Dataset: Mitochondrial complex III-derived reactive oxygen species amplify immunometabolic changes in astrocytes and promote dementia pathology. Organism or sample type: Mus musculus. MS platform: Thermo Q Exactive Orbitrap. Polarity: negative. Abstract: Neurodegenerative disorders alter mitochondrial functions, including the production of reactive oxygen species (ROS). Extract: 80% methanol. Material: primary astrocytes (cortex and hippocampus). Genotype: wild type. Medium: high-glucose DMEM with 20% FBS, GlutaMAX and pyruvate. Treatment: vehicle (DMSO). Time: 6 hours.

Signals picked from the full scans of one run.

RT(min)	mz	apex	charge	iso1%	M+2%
15.73	445.024	4.0e4	-	-	-
15.73	326.067	3.7e4	-	-	-
15.73	159.894	3.6e4	-	-	-
15.73	622.991	3.1e4	-	-	-
15.75	248.023	2.4e5	-	-	-
15.75	243.075	1.3e5	-	-	-
15.75	698.984	5.0e4	-	-	-
15.77	265.057	3.5e5	-	-	-
15.77	237.124	1.1e5	-	-	-
15.77	373.194	6.5e4	-	-	-
15.77	241.086	6.1e4	-	-	-
15.77	289.107	4.0e4	-	-	-
15.77	115.921	3.5e4	-	-	-
15.80	289.010	2.4e5	2	18	-
15.80	175.025	8.8e4	-	-	-
15.80	385.015	8.2e4	-	-	-
15.80	203.056	4.1e4	-	-	-
15.80	162.041	3.5e4	-	-	-
15.80	100.933	3.1e4	-	-	-
15.82	319.063	2.6e5	-	-	-
15.82	325.065	1.7e5	-	-	-
15.82	204.033	1.2e5	-	-	-
15.82	313.185	7.9e4	-	-	-
15.82	146.095	7.5e4	-	-	-
15.82	288.112	5.2e4	-	-	-
15.84	227.101	1.9e5	-	-	-
15.84	369.112	7.2e4	-	-	-
15.84	185.090	5.3e4	-	-	-
15.84	266.060	3.0e4	-	-	-
15.88	407.068	4.7e4	-	-	-
15.88	154.928	4.0e4	-	-	-
15.90	270.101	9.9e4	-	-	-
15.99	135.031	3.6e4	-	-	-
16.07	127.040	1.6e5	-	-	-
16.07	156.912	1.0e5	-	-	-
16.07	158.910	4.4e4	-	-	-
16.13	173.096	4.5e4	-	-	-
16.18	210.931	1.4e5	-	-	-
16.20	272.084	3.6e4	-	-	-
16.22	467.034	3.7e4	-	-	-
16.24	315.116	1.9e5	1	24	17
16.26	347.216	1.6e5	1	15	-
16.26	232.979	1.3e5	-	-	-
16.26	174.102	1.3e5	-	-	-
16.26	156.077	8.2e4	-	-	-
16.26	337.110	7.2e4	-	-	-
16.26	619.304	3.7e4	-	-	-
16.26	489.017	3.3e4	-	-	-
16.28	391.039	1.2e5	-	-	-
16.28	375.066	7.7e4	-	-	-
16.28	369.058	7.2e4	-	-	-
16.28	232.924	5.1e4	-	-	-
16.28	429.206	3.9e4	-	-	-
16.28	258.082	3.0e4	-	-	-
16.30	369.197	1.4e5	1	16	-
16.30	353.071	1.3e5	1	21	-
16.30	445.192	1.1e5	1	14	-
16.30	173.957	8.1e4	-	-	-
16.30	313.931	6.4e4	-	-	-
16.30	543.169	5.5e4	-	-	-
16.30	435.074	4.5e4	-	-	-
16.30	231.063	4.5e4	-	-	-
16.30	565.152	3.9e4	-	-	-
16.30	521.327	3.8e4	-	-	-
16.30	485.025	3.4e4	-	-	-
16.30	175.108	3.3e4	-	-	-
16.30	457.056	3.0e4	-	-	-
16.32	208.934	3.4e5	-	-	-
16.32	235.953	2.5e5	-	-	-
16.32	209.081	6.0e4	-	-	-
16.32	467.175	5.6e4	-	-	-
16.32	173.098	4.9e4	-	-	-
16.32	489.001	4.3e4	-	-	-
16.34	293.063	3.5e5	1	10	-
16.34	209.934	3.8e4	-	-	-
16.36	473.030	3.6e4	-	-	-
16.39	397.118	7.6e4	-	-	-
16.41	413.022	5.8e4	-	-	-
16.45	286.912	4.7e4	-	-	-
16.58	95.976	1.3e5	-	-	-
16.58	269.941	6.7e4	-	-	-
16.58	174.954	5.7e4	-	-	-
16.58	626.150	3.2e4	-	-	-
16.62	156.912	9.6e4	-	-	-
16.62	187.120	8.5e4	-	-	-
16.62	158.910	5.5e4	-	-	-
16.66	304.067	3.3e4	-	-	-
16.73	418.877	3.1e4	-	-	-
16.73	135.895	3.1e4	-	-	-
16.81	274.872	1.0e5	-	-	-
16.83	273.883	2.1e5	-	-	-
16.83	256.991	9.9e4	-	-	-
16.83	440.007	6.2e4	-	-	-
16.83	270.889	5.0e4	-	-	-
16.83	194.898	3.7e4	-	-	-
16.86	419.987	3.6e5	1	18	-
16.86	240.051	1.6e5	-	-	-
16.86	418.039	8.4e4	-	-	-
16.86	461.989	5.4e4	-	-	-
16.86	364.026	3.5e4	-	-	-
